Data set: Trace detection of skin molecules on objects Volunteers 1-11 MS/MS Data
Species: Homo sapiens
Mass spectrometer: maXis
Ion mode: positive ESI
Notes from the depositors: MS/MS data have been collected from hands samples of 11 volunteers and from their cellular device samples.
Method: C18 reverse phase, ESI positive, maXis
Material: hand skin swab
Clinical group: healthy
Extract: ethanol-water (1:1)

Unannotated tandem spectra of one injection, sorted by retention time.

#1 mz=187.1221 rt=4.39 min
109.1112 (16) / 112.9905 (24) / 127.0940 (18) / 147.0622 (23) / 165.1116 (16) / 169.0784 (17) / 181.1116 (16) / 183.0169 (16) / 184.9566 (24) / 187.1223 (100)

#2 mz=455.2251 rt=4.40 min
150.0121 (41) / 184.0813 (44) / 267.1201 (64) / 284.9179 (46) / 298.2778 (38) / 349.8803 (37) / 371.8975 (44) / 412.8396 (48) / 426.8579 (57) / 455.2242 (100)

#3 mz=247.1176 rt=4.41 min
131.0093 (31) / 135.0516 (100) / 187.1186 (27) / 227.0193 (22) / 231.1312 (24) / 235.1091 (26)

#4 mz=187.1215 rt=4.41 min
105.0997 (17) / 128.0983 (20) / 134.9611 (17) / 150.0560 (17) / 162.0035 (19) / 163.0608 (21) / 163.1149 (20) / 163.9382 (17) / 181.9531 (23) / 187.1183 (100)

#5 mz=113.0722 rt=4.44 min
86.0598 (100) / 95.9745 (36) / 113.0686 (91)

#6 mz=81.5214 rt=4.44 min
79.0196 (100)

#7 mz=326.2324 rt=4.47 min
80.9574 (21) / 157.9961 (23) / 170.0576 (16) / 207.0910 (19) / 226.2172 (24) / 231.0377 (21) / 240.1004 (18) / 262.0994 (18) / 298.9793 (20) / 326.2305 (100)

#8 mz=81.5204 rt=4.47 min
79.0163 (100) / 79.5215 (32) / 79.5392 (36)

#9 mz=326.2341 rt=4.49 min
107.0312 (84) / 156.9527 (54) / 224.8907 (61) / 232.0210 (68) / 237.2273 (63) / 248.8945 (54) / 261.0377 (77) / 268.2754 (100) / 285.2806 (67) / 308.9966 (74)

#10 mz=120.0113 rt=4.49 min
78.9831 (37) / 101.9510 (44) / 120.0131 (100)

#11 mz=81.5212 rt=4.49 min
79.0171 (100) / 79.5196 (39)

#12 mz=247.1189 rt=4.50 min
135.0540 (100) / 149.0636 (38) / 158.9699 (11) / 181.1491 (50) / 203.0607 (33) / 226.1960 (61)

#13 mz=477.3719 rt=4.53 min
95.1172 (12) / 112.0432 (10) / 126.8944 (10) / 133.0868 (10) / 246.1908 (9) / 250.1787 (100) / 251.1851 (18) / 325.9122 (10) / 475.2554 (9) / 475.3043 (15)

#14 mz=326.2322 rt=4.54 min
215.1004 (38) / 238.0918 (39) / 240.2418 (48) / 256.0775 (29) / 267.2729 (40) / 275.1697 (41) / 285.8889 (44) / 286.2824 (39) / 293.2293 (39) / 326.2292 (100)

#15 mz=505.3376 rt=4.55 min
125.1062 (19) / 146.0918 (21) / 160.1103 (23) / 164.9250 (23) / 176.7856 (24) / 290.9926 (23) / 334.8592 (22) / 390.8617 (24) / 446.3974 (24) / 505.3319 (100)

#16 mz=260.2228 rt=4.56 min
88.0832 (17) / 106.0847 (35) / 192.0506 (19) / 199.1740 (32) / 208.9237 (17) / 214.9576 (17) / 219.0976 (15) / 224.2113 (15) / 242.2065 (18) / 260.2202 (100)

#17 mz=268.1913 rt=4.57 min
86.1009 (51) / 99.1194 (12) / 106.0090 (41) / 175.1526 (30) / 229.2152 (35) / 236.0494 (51) / 250.1749 (100) / 251.2155 (42) / 257.9333 (13)

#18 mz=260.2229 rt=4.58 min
88.0738 (38) / 106.0857 (38) / 199.1690 (23) / 200.9463 (18) / 207.9245 (24) / 237.9109 (19) / 238.0705 (21) / 250.0505 (18) / 253.9370 (17) / 260.2231 (100)

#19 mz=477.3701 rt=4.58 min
93.0684 (16) / 137.0811 (10) / 208.0278 (11) / 250.1788 (100) / 251.1853 (22) / 349.1554 (11) / 365.8509 (11) / 431.1009 (11) / 439.4953 (14) / 475.5333 (13)

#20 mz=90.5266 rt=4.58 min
76.9095 (17) / 79.0202 (83) / 88.0225 (100) / 88.0906 (19)

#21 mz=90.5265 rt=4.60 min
79.0160 (51) / 82.0184 (30) / 88.0219 (100) / 88.0925 (15)

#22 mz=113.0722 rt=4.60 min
86.0608 (42) / 100.5063 (23) / 102.0093 (24) / 102.5081 (26) / 102.6793 (10) / 113.0689 (100)

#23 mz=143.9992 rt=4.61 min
84.9587 (28) / 88.9870 (36) / 102.9717 (32) / 103.9518 (44) / 104.0086 (86) / 120.0203 (33) / 121.9674 (47) / 122.0203 (93) / 125.9821 (87) / 131.9603 (100)

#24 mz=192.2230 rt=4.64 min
91.0572 (18) / 128.9958 (19) / 135.0490 (19) / 192.2218 (100)

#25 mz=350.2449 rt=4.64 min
171.0290 (28) / 238.1823 (100) / 239.0844 (27) / 256.1924 (24) / 279.0769 (34) / 283.2522 (27) / 306.9272 (24) / 307.0387 (25) / 326.1999 (26) / 344.9467 (24)

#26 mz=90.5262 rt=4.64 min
79.0155 (100) / 90.5239 (77)

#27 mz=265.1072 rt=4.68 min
130.0777 (5) / 205.1264 (27) / 209.1394 (47) / 234.0766 (24) / 263.1145 (22) / 265.1075 (100)

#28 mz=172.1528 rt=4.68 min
89.0583 (28) / 89.9427 (30) / 109.1029 (21) / 114.0904 (22) / 128.1145 (34) / 130.0119 (23) / 130.9684 (21) / 148.0262 (24) / 150.0168 (51) / 172.1514 (100)

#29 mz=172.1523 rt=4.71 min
102.0153 (24) / 115.0825 (31) / 128.1048 (32) / 129.0973 (30) / 132.0106 (23) / 134.9888 (26) / 148.0116 (22) / 150.0173 (26) / 168.1384 (20) / 172.1517 (100)

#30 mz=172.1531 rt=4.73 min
84.9696 (27) / 89.9558 (15) / 104.0056 (38) / 143.1285 (16) / 143.9953 (44) / 149.9536 (31) / 150.0140 (37) / 172.1512 (100)

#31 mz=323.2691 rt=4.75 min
103.0787 (21) / 136.0654 (21) / 178.1263 (25) / 192.1360 (23) / 223.9403 (21) / 262.2141 (100) / 290.1588 (26) / 302.1063 (21) / 304.9337 (20) / 321.1723 (23)

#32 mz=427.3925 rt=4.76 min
149.1340 (18) / 170.9248 (18) / 314.2101 (18) / 320.2951 (64) / 338.3046 (100) / 339.3114 (21) / 339.3218 (23) / 381.2480 (18) / 399.2560 (26) / 427.3885 (64)

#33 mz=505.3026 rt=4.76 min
135.1228 (16) / 229.0887 (15) / 285.9125 (10) / 365.1284 (8) / 368.9272 (16) / 434.2491 (10) / 454.2096 (12) / 487.2407 (11) / 498.2734 (12) / 505.2961 (100)

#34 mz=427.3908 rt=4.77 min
92.9533 (22) / 140.0732 (24) / 310.2075 (22) / 314.1974 (34) / 320.2982 (67) / 337.2549 (21) / 338.3023 (100) / 340.3005 (21) / 399.2439 (29) / 427.3892 (85)

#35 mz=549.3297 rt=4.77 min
133.0869 (11) / 186.1216 (12) / 221.9862 (13) / 262.2095 (20) / 323.2619 (24) / 323.2840 (14) / 488.0050 (11) / 536.9849 (12) / 546.4671 (15) / 549.3238 (100)

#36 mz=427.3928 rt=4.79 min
149.1317 (14) / 160.8714 (17) / 240.2297 (14) / 254.9491 (15) / 320.2924 (58) / 338.3069 (100) / 339.3093 (33) / 355.8208 (15) / 387.3195 (17) / 427.3873 (72)

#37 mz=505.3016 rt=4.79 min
87.0447 (12) / 124.0807 (14) / 263.0694 (10) / 277.1001 (11) / 297.1833 (10) / 343.8947 (10) / 370.8093 (11) / 423.1722 (13) / 428.1248 (11) / 505.2976 (100)

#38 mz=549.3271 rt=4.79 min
237.1448 (12) / 262.2088 (23) / 323.2674 (21) / 378.7253 (10) / 405.7102 (11) / 497.1911 (10) / 519.0020 (11) / 538.2322 (10) / 547.3557 (10) / 549.3256 (100)

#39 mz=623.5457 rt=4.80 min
123.0527 (12) / 262.2141 (50) / 263.2250 (12) / 323.2676 (100) / 323.3191 (15) / 324.2755 (20) / 404.9014 (12) / 464.1783 (12) / 476.3232 (14) / 565.2369 (15)

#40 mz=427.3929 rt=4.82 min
294.0681 (13) / 301.2360 (15) / 320.2986 (48) / 333.2203 (16) / 338.3016 (54) / 339.3096 (29) / 370.1662 (14) / 425.2483 (15) / 425.2816 (15) / 427.3900 (100)

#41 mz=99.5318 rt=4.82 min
88.0216 (76) / 90.5322 (90) / 96.5307 (100)

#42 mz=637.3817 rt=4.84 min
227.1240 (19) / 323.2638 (22) / 340.1644 (19) / 341.1555 (18) / 365.1584 (19) / 392.7827 (19) / 435.8375 (21) / 539.2100 (20) / 627.3955 (25) / 637.3787 (100)

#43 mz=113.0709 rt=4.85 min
86.0607 (35) / 100.6717 (9) / 103.4910 (46) / 104.8164 (43) / 105.8758 (6) / 111.5049 (30) / 113.0674 (100)

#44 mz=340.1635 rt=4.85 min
163.0762 (25) / 166.1455 (26) / 227.1000 (30) / 240.2311 (100) / 247.0902 (28) / 253.1102 (35) / 283.9182 (25) / 292.9023 (33) / 298.1539 (22) / 308.1683 (35)

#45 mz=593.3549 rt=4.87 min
101.9049 (20) / 262.2117 (40) / 271.2710 (16) / 308.2420 (18) / 323.2658 (99) / 324.2791 (19) / 339.1678 (16) / 341.1449 (16) / 562.3229 (16) / 593.3503 (100)

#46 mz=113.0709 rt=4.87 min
86.0599 (32) / 113.0721 (100)

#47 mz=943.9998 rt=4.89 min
135.0583 (29) / 296.2450 (24) / 339.1653 (58) / 483.2460 (30) / 631.3989 (27) / 675.0318 (24) / 837.8583 (27) / 862.0133 (27) / 928.9150 (26) / 944.0004 (100)

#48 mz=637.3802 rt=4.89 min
89.0604 (26) / 99.0780 (24) / 296.2201 (23) / 323.2738 (38) / 339.1624 (29) / 376.1871 (20) / 461.1159 (23) / 501.5784 (20) / 518.9871 (23) / 637.3749 (100)

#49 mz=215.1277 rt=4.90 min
91.0610 (36) / 128.9824 (54) / 139.1054 (27) / 173.1058 (50) / 180.0883 (34) / 188.0217 (100) / 212.8636 (43)

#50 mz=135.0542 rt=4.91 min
135.0531 (100)

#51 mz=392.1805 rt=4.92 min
218.1716 (24) / 315.1266 (21) / 333.1405 (50) / 333.2786 (22) / 339.0400 (23) / 342.1379 (24) / 351.1548 (100) / 360.1551 (24) / 369.1696 (30) / 373.1726 (24)

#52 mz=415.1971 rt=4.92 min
315.1312 (47) / 333.1429 (83) / 334.1416 (14) / 351.1521 (80) / 352.1554 (19) / 353.1499 (15) / 369.1626 (100) / 370.1629 (20) / 374.1683 (15) / 413.3132 (20)

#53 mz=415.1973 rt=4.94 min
269.1774 (12) / 315.1306 (40) / 316.1277 (12) / 333.1422 (76) / 334.1439 (20) / 351.1499 (100) / 352.1539 (18) / 369.1620 (46) / 370.1670 (12) / 392.1742 (11)

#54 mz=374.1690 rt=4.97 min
113.1364 (20) / 152.1634 (18) / 227.1871 (23) / 251.1587 (17) / 257.0459 (19) / 291.0198 (19) / 309.1224 (17) / 315.1424 (18) / 333.1406 (72) / 351.1533 (100)

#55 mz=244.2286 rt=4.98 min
144.1749 (25) / 148.1180 (24) / 165.1728 (33) / 167.2060 (23) / 226.1809 (18) / 227.1601 (13) / 227.2027 (100) / 228.2495 (21)

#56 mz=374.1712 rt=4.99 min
97.1007 (24) / 287.1850 (25) / 315.1220 (23) / 333.1380 (100) / 351.1538 (41) / 352.1511 (42) / 353.1936 (26) / 360.1643 (21) / 369.1583 (80) / 369.2097 (19)

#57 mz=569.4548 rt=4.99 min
103.0726 (12) / 140.0708 (13) / 277.2190 (9) / 283.1547 (9) / 294.2449 (10) / 295.2429 (10) / 296.2193 (100) / 296.2554 (12) / 297.2235 (24) / 552.2283 (12)

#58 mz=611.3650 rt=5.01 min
104.9672 (39) / 294.2406 (32) / 299.1618 (49) / 300.1705 (41) / 300.2218 (36) / 317.1787 (100) / 317.2883 (39) / 339.1621 (50) / 340.8070 (33) / 351.1539 (36)

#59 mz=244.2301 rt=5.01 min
129.9983 (40) / 133.1718 (29) / 179.0352 (42) / 191.9155 (18) / 197.1527 (38) / 222.9681 (31) / 226.1781 (21) / 227.2082 (32) / 228.2016 (40) / 244.2305 (100)

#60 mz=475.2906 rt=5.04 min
155.1217 (18) / 158.9574 (19) / 292.8891 (18) / 313.2204 (17) / 339.1512 (25) / 397.2935 (18) / 435.0703 (18) / 455.1215 (17) / 473.2894 (19) / 475.2839 (100)

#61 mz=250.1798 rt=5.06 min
97.1041 (97) / 135.0536 (100) / 157.0276 (100) / 230.9228 (80) / 247.0563 (95)

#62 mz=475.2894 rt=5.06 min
140.9551 (31) / 146.1016 (55) / 185.0812 (37) / 214.9199 (33) / 291.1967 (33) / 315.1418 (29) / 367.1838 (35) / 435.2945 (31) / 449.1167 (29) / 475.2901 (100)

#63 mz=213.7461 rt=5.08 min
101.9492 (56) / 121.0971 (29) / 137.1046 (74) / 192.1087 (100) / 192.8979 (59) / 193.1245 (67) / 195.1391 (37) / 202.0788 (81) / 209.9487 (67) / 212.1069 (60)

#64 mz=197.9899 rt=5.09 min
101.9472 (43) / 138.9576 (78) / 144.8519 (33) / 153.0949 (100) / 156.9654 (86) / 174.9710 (40) / 174.9752 (54) / 176.9870 (63) / 180.1122 (14)

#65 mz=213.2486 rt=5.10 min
87.8687 (90) / 97.9841 (92) / 116.0083 (12) / 125.9836 (96) / 126.9887 (100) / 129.0161 (69) / 131.9627 (37) / 168.0998 (63) / 195.1306 (63) / 204.1080 (16)

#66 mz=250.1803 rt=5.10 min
195.8508 (18) / 198.1706 (39) / 204.0739 (24) / 235.1520 (22) / 250.1790 (100)

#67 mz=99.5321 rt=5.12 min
85.9035 (90) / 88.0216 (100) / 89.2894 (78)

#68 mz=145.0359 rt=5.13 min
103.9610 (42) / 104.0077 (100) / 104.0360 (39) / 105.9537 (41) / 121.9662 (94) / 122.0222 (68) / 123.9660 (35) / 131.9626 (75) / 133.9625 (35) / 145.0325 (34)

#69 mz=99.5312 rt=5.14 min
79.0175 (100) / 94.8827 (29) / 97.0290 (98)

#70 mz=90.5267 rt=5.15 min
79.0165 (48) / 79.5179 (41) / 86.9890 (44) / 88.0239 (100) / 90.5255 (50)

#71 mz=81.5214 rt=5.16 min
78.9037 (47) / 79.0179 (100) / 79.5215 (62)

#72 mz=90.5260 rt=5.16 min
79.0173 (71) / 88.0029 (14) / 88.0221 (100) / 88.9889 (6)

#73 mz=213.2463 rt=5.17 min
124.0806 (68) / 125.9932 (72) / 129.9779 (100) / 136.9786 (100) / 137.0950 (64) / 155.1068 (75) / 182.9792 (72) / 198.1004 (81) / 203.9998 (75) / 204.1134 (68)

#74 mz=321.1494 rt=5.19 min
107.9694 (15) / 172.1202 (13) / 205.1062 (13) / 213.9352 (12) / 250.2107 (14) / 265.0016 (12) / 265.2607 (16) / 292.9534 (12) / 314.9260 (12) / 321.1458 (100)

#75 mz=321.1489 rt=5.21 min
97.1011 (16) / 112.0876 (11) / 125.1375 (12) / 196.2072 (10) / 257.1967 (10) / 280.2375 (9) / 287.2055 (9) / 298.9138 (10) / 319.1895 (16) / 321.1481 (100)

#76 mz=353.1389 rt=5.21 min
125.1308 (10) / 129.1133 (10) / 139.0208 (11) / 195.2111 (17) / 251.1684 (10) / 287.3336 (10) / 344.2709 (12) / 351.1455 (27) / 351.2324 (13) / 353.1382 (100)

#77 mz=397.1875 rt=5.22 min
126.9013 (41) / 250.1513 (42) / 251.1699 (59) / 315.1318 (63) / 328.1352 (50) / 333.1345 (60) / 351.1500 (85) / 369.1589 (100) / 374.1637 (44) / 382.1973 (46)

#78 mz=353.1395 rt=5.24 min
111.1169 (4) / 127.0896 (4) / 152.9619 (4) / 183.1732 (4) / 221.9153 (5) / 287.1854 (8) / 315.1348 (4) / 334.1431 (5) / 351.1699 (8) / 353.1364 (100)

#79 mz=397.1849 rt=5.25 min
253.1550 (46) / 315.1228 (85) / 316.1326 (50) / 333.1670 (40) / 351.1516 (100) / 352.1502 (69) / 354.1419 (41) / 355.1475 (42) / 365.1270 (46) / 397.1875 (68)

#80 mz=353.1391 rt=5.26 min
152.9623 (4) / 185.1812 (4) / 191.9017 (5) / 247.2936 (4) / 264.7169 (4) / 270.2237 (4) / 310.7787 (4) / 339.0212 (3) / 350.8706 (4) / 353.1366 (100)

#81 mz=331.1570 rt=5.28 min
95.0862 (6) / 99.0817 (7) / 122.9511 (7) / 140.0685 (6) / 148.1060 (6) / 148.9874 (100) / 149.9951 (6) / 198.1844 (30) / 258.2495 (5) / 331.1569 (31)

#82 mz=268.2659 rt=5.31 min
95.0824 (34) / 211.2010 (100) / 247.7663 (84) / 250.8847 (80)

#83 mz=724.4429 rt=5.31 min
263.0758 (8) / 342.9584 (10) / 408.8409 (10) / 436.1537 (8) / 437.1926 (100) / 438.1968 (64) / 439.1934 (21) / 445.1968 (9) / 478.2088 (9) / 527.3019 (10)

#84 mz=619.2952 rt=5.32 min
183.1702 (20) / 201.9767 (10) / 305.1526 (9) / 310.2371 (24) / 353.1352 (100) / 353.1829 (19) / 354.1390 (15) / 355.1336 (14) / 356.7216 (9) / 395.2783 (9)

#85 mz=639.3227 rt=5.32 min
97.0963 (21) / 117.1076 (22) / 331.1550 (38) / 335.1908 (22) / 353.1360 (100) / 354.1457 (23) / 411.1685 (21) / 541.9852 (22) / 637.3257 (20) / 637.4144 (21)

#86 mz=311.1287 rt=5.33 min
100.1199 (15) / 109.0967 (12) / 142.9380 (44) / 160.9496 (21) / 183.1731 (37) / 184.1894 (12) / 195.9872 (12) / 268.2618 (78) / 299.1718 (23) / 311.1255 (100)

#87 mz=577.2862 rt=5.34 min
142.9395 (23) / 203.0891 (6) / 227.2203 (6) / 263.1242 (7) / 288.2560 (9) / 289.1164 (7) / 311.1267 (100) / 312.1339 (10) / 313.1225 (11) / 442.2976 (8)

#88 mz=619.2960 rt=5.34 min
268.2670 (78) / 269.2668 (55) / 290.2434 (38) / 310.2357 (51) / 311.1344 (50) / 351.1445 (43) / 351.2950 (55) / 353.1378 (100) / 354.1418 (51) / 581.2745 (39)

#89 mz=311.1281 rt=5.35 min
142.9390 (25) / 143.9435 (9) / 185.8314 (6) / 253.1644 (7) / 268.0964 (7) / 268.2638 (71) / 295.2269 (7) / 308.9059 (9) / 309.1219 (6) / 311.1254 (100)

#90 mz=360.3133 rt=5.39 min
160.1328 (44) / 183.1706 (23) / 213.2467 (24) / 223.1466 (22) / 227.2025 (22) / 241.2221 (56) / 321.1472 (66) / 351.1581 (20) / 353.1548 (24) / 360.3119 (100)

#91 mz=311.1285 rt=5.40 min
103.8739 (14) / 137.0952 (11) / 140.1605 (13) / 142.9350 (40) / 143.9388 (18) / 215.0103 (12) / 256.7179 (13) / 268.2630 (86) / 268.7026 (12) / 311.1258 (100)

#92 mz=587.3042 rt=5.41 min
218.2008 (19) / 266.2185 (20) / 288.2177 (23) / 309.9136 (19) / 311.1261 (100) / 321.1474 (100) / 323.1482 (36) / 380.1511 (25) / 548.3362 (29) / 566.3401 (26)

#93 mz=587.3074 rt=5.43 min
142.9338 (15) / 245.0876 (19) / 304.9026 (21) / 311.1264 (100) / 312.1299 (24) / 313.1219 (19) / 321.1462 (54) / 321.2010 (15) / 323.1488 (19) / 341.1598 (17)

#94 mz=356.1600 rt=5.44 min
111.0121 (28) / 125.1286 (27) / 237.1234 (26) / 251.1720 (26) / 269.1835 (39) / 285.1700 (25) / 287.1854 (26) / 315.1312 (40) / 351.1582 (100) / 353.1566 (48)

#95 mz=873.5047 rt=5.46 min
269.1790 (7) / 305.2016 (7) / 321.1472 (100) / 322.1515 (23) / 323.1438 (12) / 339.1540 (9) / 351.1880 (6) / 597.3196 (8) / 597.3452 (10) / 871.4812 (8)

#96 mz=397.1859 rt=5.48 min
251.1676 (22) / 287.1811 (27) / 315.1303 (35) / 316.1355 (19) / 333.1408 (100) / 351.1529 (97) / 353.1443 (19) / 369.1620 (25) / 387.1724 (16) / 397.1866 (15)

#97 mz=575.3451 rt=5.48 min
199.1741 (11) / 277.1861 (10) / 299.1640 (100) / 300.1704 (33) / 301.1615 (11) / 317.1527 (10) / 337.1031 (35) / 562.3608 (10) / 572.4802 (10) / 573.3417 (15)

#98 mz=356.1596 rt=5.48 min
139.1544 (34) / 223.1434 (28) / 251.1652 (31) / 287.1819 (33) / 315.1296 (42) / 318.1393 (28) / 333.1417 (100) / 333.3073 (28) / 334.1720 (30) / 351.1530 (89)

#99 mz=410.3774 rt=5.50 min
197.1777 (28) / 236.2388 (27) / 244.2660 (27) / 338.3423 (51) / 348.3233 (28) / 349.1032 (47) / 367.1875 (39) / 376.3169 (58) / 389.7144 (28) / 410.3737 (100)

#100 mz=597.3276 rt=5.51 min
111.1126 (10) / 113.1385 (23) / 179.0735 (12) / 200.1801 (12) / 221.1128 (10) / 265.9220 (10) / 321.1470 (100) / 322.1460 (15) / 323.1430 (14) / 530.1826 (10)
